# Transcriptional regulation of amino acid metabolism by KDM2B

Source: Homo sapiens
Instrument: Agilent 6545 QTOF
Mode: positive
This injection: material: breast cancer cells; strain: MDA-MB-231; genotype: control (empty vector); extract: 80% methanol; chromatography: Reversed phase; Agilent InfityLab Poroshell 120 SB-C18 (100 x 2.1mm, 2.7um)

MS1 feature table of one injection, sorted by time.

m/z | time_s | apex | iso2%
579.7919 | 447 | 1.7e5 | -
478.2714 | 448 | 2.7e5 | -
538.3166 | 448 | 1.9e5 | -
514.5342 | 448 | 1.6e5 | -
513.0127 | 448 | 1.6e5 | -
193.1430 | 448 | 1.6e5 | -
685.7112 | 449 | 4.9e5 | -
319.1829 | 449 | 2.0e5 | -
514.7861 | 449 | 1.8e5 | -
376.2326 | 450 | 7.0e5 | -
348.2011 | 451 | 5.5e5 | -
177.9804 | 451 | 2.6e5 | -
316.1751 | 451 | 2.0e5 | -
256.0354 | 451 | 1.9e5 | -
272.1485 | 452 | 3.4e5 | -
462.9296 | 452 | 1.6e5 | -
924.6752 | 453 | 5.5e5 | -
924.8762 | 453 | 4.8e5 | -
924.4750 | 453 | 4.0e5 | -
925.0803 | 453 | 3.4e5 | -
719.8858 | 453 | 3.4e5 | -
660.7719 | 453 | 2.8e5 | -
300.1802 | 453 | 2.7e5 | -
982.7015 | 453 | 2.5e5 | -
660.9128 | 453 | 2.1e5 | -
925.2796 | 453 | 2.1e5 | -
770.5669 | 453 | 2.0e5 | -
770.3989 | 453 | 1.9e5 | -
660.6283 | 453 | 1.9e5 | -
702.3600 | 453 | 1.8e5 | -
1155.5934 | 453 | 1.8e5 | -
982.8984 | 453 | 1.6e5 | -
927.8766 | 453 | 1.6e5 | -
819.0852 | 453 | 1.6e5 | -
792.4087 | 454 | 1.6e6 | -
679.2083 | 454 | 1.5e6 | -
678.9231 | 454 | 1.3e6 | -
950.8881 | 454 | 1.3e6 | -
949.8878 | 454 | 1.3e6 | -
679.3512 | 454 | 1.0e6 | -
791.7427 | 454 | 8.4e5 | -
594.3084 | 454 | 8.1e5 | -
594.4352 | 454 | 6.8e5 | -
1187.3618 | 454 | 6.5e5 | -
594.1846 | 454 | 6.4e5 | -
679.4939 | 454 | 6.2e5 | -
594.5592 | 454 | 5.9e5 | -
679.6392 | 454 | 3.1e5 | -
594.0576 | 454 | 2.4e5 | -
924.2746 | 454 | 1.7e5 | -
1187.6140 | 454 | 8.0e5 | -
149.1171 | 454 | 5.6e5 | -
678.7803 | 454 | 5.6e5 | -
1187.1097 | 454 | 2.7e5 | -
103.1313 | 454 | 2.4e5 | -
594.8103 | 455 | 2.6e5 | -
404.2201 | 455 | 1.7e5 | -
360.2119 | 455 | 1.7e5 | -
681.7812 | 455 | 1.6e5 | -
993.7064 | 455 | 1.6e5 | -
279.1700 | 459 | 9.0e5 | -
129.0908 | 459 | 4.0e5 | -
91.0393 | 459 | 3.3e5 | -
681.6389 | 459 | 3.0e5 | -
292.1384 | 459 | 2.0e5 | -
985.7029 | 459 | 1.7e5 | -
794.7464 | 459 | 1.6e6 | -
681.0676 | 459 | 1.3e6 | -
953.6924 | 459 | 1.3e6 | -
681.2109 | 459 | 1.1e6 | -
680.9243 | 459 | 1.1e6 | -
681.3542 | 459 | 9.9e5 | -
952.6919 | 459 | 9.4e5 | -
596.0611 | 459 | 8.2e5 | -
956.2930 | 459 | 7.5e5 | -
794.0777 | 459 | 7.3e5 | -
956.4892 | 459 | 7.3e5 | -
956.0896 | 459 | 7.2e5 | -
596.1854 | 459 | 6.7e5 | -
595.9359 | 459 | 6.6e5 | -
681.4974 | 459 | 6.4e5 | -
1191.1159 | 459 | 6.0e5 | -
680.7810 | 459 | 5.5e5 | -
596.3104 | 459 | 5.4e5 | -
1190.8624 | 459 | 4.9e5 | -
956.6928 | 459 | 4.8e5 | -
796.9101 | 459 | 4.4e5 | -
956.8931 | 459 | 3.6e5 | -
1191.6132 | 459 | 3.3e5 | -
683.3534 | 459 | 3.2e5 | -
782.8648 | 459 | 3.1e5 | -
683.4969 | 459 | 2.6e5 | -
955.8918 | 459 | 2.4e5 | -
683.6398 | 459 | 2.2e5 | -
598.0600 | 459 | 2.2e5 | -
595.8095 | 459 | 2.1e5 | -
796.7426 | 459 | 2.0e5 | -
1190.6124 | 459 | 2.0e5 | -
683.2092 | 459 | 1.9e5 | -
596.5616 | 459 | 1.8e5 | -
959.0959 | 459 | 1.7e5 | -
959.2951 | 459 | 1.5e5 | -
260.1847 | 460 | 6.5e5 | -
353.1161 | 460 | 3.9e5 | -
652.0279 | 460 | 2.5e5 | -
598.1853 | 461 | 1.8e5 | -
288.1798 | 462 | 4.9e5 | -
581.8221 | 462 | 4.7e5 | -
581.5694 | 462 | 3.7e5 | -
775.0911 | 462 | 3.0e5 | -
503.2813 | 462 | 2.5e5 | -
257.1855 | 462 | 1.6e5 | -
316.2111 | 463 | 2.6e5 | -
336.1911 | 463 | 2.6e5 | -
246.1329 | 463 | 1.8e5 | -
980.2983 | 463 | 1.7e5 | -
937.4838 | 463 | 1.6e5 | -
483.2264 | 464 | 5.7e5 | -
260.1487 | 464 | 2.1e5 | -
753.8950 | 465 | 1.4e6 | -
905.4751 | 465 | 1.4e6 | -
904.4709 | 465 | 1.4e6 | -
1131.3427 | 465 | 1.4e6 | -
678.0666 | 465 | 1.2e6 | -
566.4242 | 465 | 8.2e5 | -
1130.3393 | 465 | 7.6e5 | -
647.1986 | 465 | 7.6e5 | -
908.0736 | 465 | 6.5e5 | -
567.9231 | 465 | 6.2e5 | -
648.9124 | 465 | 5.4e5 | -
756.8951 | 465 | 5.4e5 | -
567.7984 | 465 | 5.2e5 | -
907.8728 | 465 | 5.1e5 | -
568.0484 | 465 | 5.1e5 | -
527.1639 | 465 | 5.1e5 | -
503.1548 | 465 | 4.5e5 | -
649.0533 | 465 | 4.5e5 | -
908.4738 | 465 | 4.4e5 | -
503.2666 | 465 | 4.4e5 | -
648.7670 | 465 | 4.2e5 | -
566.5503 | 465 | 4.1e5 | -
649.1977 | 465 | 3.8e5 | -
503.0442 | 465 | 3.3e5 | -
1134.8382 | 465 | 3.2e5 | -
648.6265 | 465 | 2.7e5 | -
526.9409 | 465 | 2.5e5 | -
757.2297 | 465 | 2.4e5 | -
980.4978 | 465 | 2.2e5 | -
756.5618 | 465 | 2.2e5 | -
907.6722 | 465 | 2.1e5 | -
592.3141 | 465 | 2.0e5 | -
586.0545 | 465 | 2.0e5 | -
817.2493 | 465 | 1.9e5 | -
700.7876 | 465 | 1.8e5 | -
911.0749 | 465 | 1.7e5 | -
649.3404 | 465 | 1.7e5 | -
700.5010 | 465 | 1.7e5 | -
937.0827 | 465 | 1.6e5 | -
937.2840 | 465 | 1.5e5 | -
677.2064 | 466 | 1.5e6 | -
1184.6099 | 466 | 1.4e6 | -
592.6827 | 466 | 1.3e6 | -
1185.3577 | 466 | 1.1e6 | -
593.4331 | 466 | 1.1e6 | -
1184.3593 | 466 | 6.9e5 | -
908.2740 | 466 | 5.3e5 | -
527.0525 | 466 | 4.9e5 | -
527.2752 | 466 | 4.8e5 | -
679.9229 | 466 | 4.8e5 | -
595.0583 | 466 | 4.5e5 | -
756.7276 | 466 | 4.0e5 | -
593.5597 | 466 | 3.2e5 | -
244.1539 | 466 | 2.3e5 | -
958.8698 | 466 | 2.2e5 | -
980.7001 | 466 | 2.0e5 | -
139.0750 | 466 | 2.0e5 | -
952.0866 | 466 | 2.0e5 | -
958.6711 | 466 | 1.9e5 | -
323.6861 | 466 | 1.9e5 | -
527.4979 | 466 | 1.8e5 | -
292.1746 | 466 | 1.7e5 | -
910.8759 | 466 | 1.7e5 | -
502.9329 | 466 | 1.7e5 | -
204.1227 | 466 | 5.6e5 | -
595.1829 | 466 | 2.7e5 | -
1134.5892 | 466 | 2.3e5 | -
680.2087 | 466 | 2.0e5 | -
610.0637 | 466 | 1.6e5 | -
394.1966 | 468 | 1.1e6 | -
155.1064 | 468 | 2.2e5 | -
665.8243 | 468 | 1.6e5 | -
648.4857 | 468 | 1.6e5 | -
951.2868 | 469 | 9.3e5 | -
951.4869 | 469 | 8.1e5 | -
584.9330 | 469 | 7.2e5 | -
951.6888 | 469 | 6.0e5 | -
680.0659 | 469 | 3.4e5 | -
1135.0884 | 469 | 3.0e5 | -
876.8949 | 469 | 2.9e5 | -
908.6737 | 469 | 2.2e5 | -
185.1169 | 469 | 1.5e5 | -
951.0896 | 469 | 8.7e5 | -
679.6375 | 469 | 5.5e5 | -
950.8899 | 469 | 5.2e5 | -
792.5751 | 469 | 4.4e5 | -
954.4929 | 469 | 3.0e5 | -
954.2909 | 469 | 3.0e5 | -
357.0872 | 469 | 2.8e5 | -
795.4111 | 469 | 2.5e5 | -
795.5777 | 469 | 1.7e5 | -
679.7804 | 470 | 6.1e5 | -
594.9330 | 470 | 4.6e5 | -
594.8090 | 470 | 4.5e5 | -
950.6897 | 470 | 4.4e5 | -
594.6848 | 470 | 3.8e5 | -
954.0905 | 470 | 3.3e5 | -
594.5608 | 470 | 3.2e5 | -
679.3526 | 470 | 2.9e5 | -
1188.6089 | 470 | 1.9e5 | -
679.2095 | 470 | 1.7e5 | -
679.4956 | 471 | 4.0e5 | -
792.4106 | 471 | 3.1e5 | -
1188.3617 | 471 | 1.8e5 | -
950.4907 | 471 | 1.7e5 | -
681.9246 | 471 | 1.6e5 | -
524.2539 | 471 | 6.3e5 | -
375.2230 | 471 | 4.2e5 | -
596.8103 | 471 | 2.3e5 | -
596.6843 | 471 | 1.8e5 | -
371.2071 | 472 | 8.7e5 | -
540.2478 | 472 | 3.4e5 | -
492.7705 | 472 | 2.8e5 | -
366.2014 | 472 | 2.5e5 | -
252.5746 | 472 | 2.2e5 | -
277.6353 | 472 | 2.0e5 | -
277.1182 | 473 | 4.5e5 | -
446.2585 | 473 | 2.6e5 | -
130.9874 | 473 | 1.6e5 | -
415.2533 | 474 | 6.1e5 | -
460.3108 | 474 | 4.0e5 | -
399.7180 | 474 | 3.1e5 | -
476.2874 | 474 | 2.6e5 | -
412.2084 | 474 | 1.9e5 | -
133.0792 | 474 | 1.4e6 | -
206.0808 | 475 | 5.2e5 | -
514.2562 | 475 | 1.9e5 | -
274.1644 | 476 | 1.2e6 | -
302.1957 | 476 | 9.4e5 | -
286.1642 | 476 | 2.8e5 | -
314.1958 | 476 | 2.4e5 | -
726.8928 | 476 | 2.4e5 | -
439.4129 | 476 | 1.9e5 | -
527.2952 | 476 | 5.5e5 | -
658.8684 | 476 | 5.2e5 | -
527.4962 | 476 | 4.6e5 | -
658.6164 | 476 | 4.1e5 | -
527.6973 | 476 | 2.6e5 | -
439.5809 | 476 | 2.3e5 | -
373.2436 | 476 | 2.3e5 | -
877.8198 | 476 | 1.9e5 | -
465.2775 | 477 | 4.8e5 | -
527.0944 | 477 | 3.5e5 | -
427.9110 | 477 | 2.2e5 | -
167.1063 | 477 | 2.1e5 | -
86.0969 | 477 | 2.0e5 | -
285.6095 | 478 | 7.3e5 | -
465.5283 | 478 | 5.4e5 | -
217.1064 | 478 | 4.7e5 | -
320.1696 | 478 | 2.5e5 | -
667.0932 | 479 | 1.1e6 | -
888.7874 | 479 | 4.7e5 | -
186.1120 | 479 | 3.7e5 | -
233.1856 | 479 | 3.6e5 | -
188.1280 | 479 | 3.6e5 | -
231.1699 | 479 | 3.4e5 | -
666.8401 | 480 | 7.3e5 | -
120.0810 | 480 | 6.9e5 | -
113.0599 | 480 | 4.1e5 | -
316.1753 | 480 | 1.8e5 | -
803.3924 | 481 | 2.3e5 | -
457.2534 | 482 | 4.0e5 | -
913.4990 | 482 | 1.9e5 | -
297.0893 | 482 | 1.6e5 | -
249.2428 | 483 | 7.3e5 | -
688.2952 | 483 | 4.6e5 | 10
332.6572 | 483 | 3.2e5 | -
308.7902 | 483 | 1.7e5 | -
848.3823 | 486 | 4.2e5 | -
394.1782 | 487 | 1.3e6 | 5
410.1734 | 487 | 9.0e5 | -
212.5985 | 487 | 5.5e5 | -
382.1785 | 487 | 3.0e5 | -
424.1895 | 487 | 1.9e5 | -
249.7446 | 488 | 1.9e5 | -
331.9880 | 489 | 1.4e6 | -
238.1067 | 489 | 4.1e5 | -
235.1686 | 489 | 1.7e5 | -
756.3933 | 490 | 2.9e5 | -
258.1519 | 490 | 2.6e5 | -
266.1591 | 490 | 2.2e5 | -
567.7992 | 490 | 1.7e5 | -
602.3222 | 491 | 2.5e5 | -
481.2118 | 491 | 2.4e5 | -
231.1223 | 491 | 1.7e5 | -
236.1122 | 491 | 5.6e5 | -
475.2388 | 492 | 5.3e5 | -
264.1433 | 492 | 2.5e5 | -
497.4795 | 492 | 1.9e5 | -
717.1111 | 493 | 3.5e5 | -
716.8609 | 493 | 3.1e5 | -
364.2323 | 493 | 2.4e5 | -
777.8828 | 493 | 2.2e5 | -
778.1351 | 493 | 2.0e5 | -
599.3462 | 494 | 4.8e5 | -
840.5673 | 494 | 3.2e5 | -
905.2254 | 494 | 2.8e5 | -
784.6629 | 494 | 2.5e5 | -
735.5593 | 494 | 2.3e5 | -
249.4939 | 495 | 5.3e5 | -
257.1857 | 495 | 4.8e5 | -
679.0370 | 495 | 1.6e5 | -
218.1385 | 496 | 4.0e5 | -
840.4973 | 496 | 3.0e5 | -
840.7120 | 496 | 2.7e5 | -
358.7123 | 496 | 2.2e5 | -
306.2267 | 496 | 2.2e5 | -
840.8538 | 496 | 1.6e5 | -
342.2379 | 496 | 4.5e5 | -
360.2008 | 496 | 2.3e5 | -
145.9897 | 496 | 1.6e5 | -
392.1612 | 498 | 6.1e5 | -
529.2292 | 498 | 5.0e5 | -
504.3376 | 498 | 2.7e5 | -
1130.5328 | 498 | 2.4e5 | -
334.1851 | 498 | 2.3e5 | -
1130.2807 | 498 | 2.2e5 | -
520.3132 | 498 | 2.2e5 | -
490.2859 | 498 | 1.7e5 | -
904.4261 | 498 | 1.7e5 | -
1037.4993 | 498 | 6.3e5 | -
830.0002 | 498 | 5.6e5 | -
1037.2459 | 498 | 5.3e5 | -
830.4013 | 498 | 5.3e5 | -
830.1988 | 498 | 5.1e5 | -
459.2790 | 498 | 4.0e5 | -
1036.9997 | 498 | 2.9e5 | -
830.6013 | 498 | 2.7e5 | -
829.8011 | 498 | 2.2e5 | -
904.6265 | 498 | 2.2e5 | -
904.8257 | 498 | 1.9e5 | -
909.2624 | 498 | 1.6e5 | -
571.2955 | 499 | 5.5e5 | -
451.2547 | 499 | 4.7e5 | -
146.0597 | 500 | 2.7e5 | -
226.1587 | 501 | 4.8e5 | -
348.1942 | 501 | 1.9e5 | -
86.0605 | 501 | 2.3e5 | -
859.9190 | 502 | 4.0e5 | -
860.4198 | 502 | 1.9e5 | -
859.6712 | 502 | 1.9e5 | -
559.5546 | 502 | 1.9e5 | -
688.1391 | 502 | 1.9e5 | -
948.4605 | 503 | 1.6e6 | -
948.2114 | 503 | 1.4e6 | -
947.9621 | 503 | 8.0e5 | -
313.1535 | 503 | 7.8e5 | -
758.9734 | 503 | 6.5e5 | -
758.7710 | 503 | 6.4e5 | -
745.4009 | 503 | 6.4e5 | -
290.1958 | 503 | 5.3e5 | -
759.1725 | 503 | 4.2e5 | -
860.1701 | 503 | 3.2e5 | -
182.1901 | 503 | 2.8e5 | -
759.3723 | 503 | 2.6e5 | -
700.3932 | 503 | 1.8e5 | -
546.3085 | 503 | 8.7e5 | -
758.5717 | 503 | 3.2e5 | -
364.2218 | 503 | 2.6e5 | -
446.7296 | 503 | 2.1e5 | -
619.7099 | 503 | 1.6e5 | -
555.6460 | 505 | 2.5e5 | -
460.1198 | 505 | 2.2e5 | -
304.1746 | 506 | 6.6e5 | -
438.2301 | 506 | 3.4e5 | -
288.1949 | 506 | 2.7e5 | -
699.7908 | 506 | 1.8e5 | -
684.7843 | 506 | 6.8e5 | -
276.1437 | 506 | 6.7e5 | -
692.7826 | 506 | 3.2e5 | -
563.3153 | 506 | 2.2e5 | -
466.2622 | 506 | 2.0e5 | -
192.1227 | 508 | 3.2e5 | -
203.1272 | 508 | 2.1e5 | -
158.1172 | 508 | 4.8e5 | -
549.7804 | 508 | 2.8e5 | -
774.1424 | 508 | 2.2e5 | -
549.5299 | 508 | 2.1e5 | -
673.6925 | 508 | 1.6e5 | -
176.1430 | 509 | 2.1e5 | -
111.0806 | 510 | 2.3e5 | -
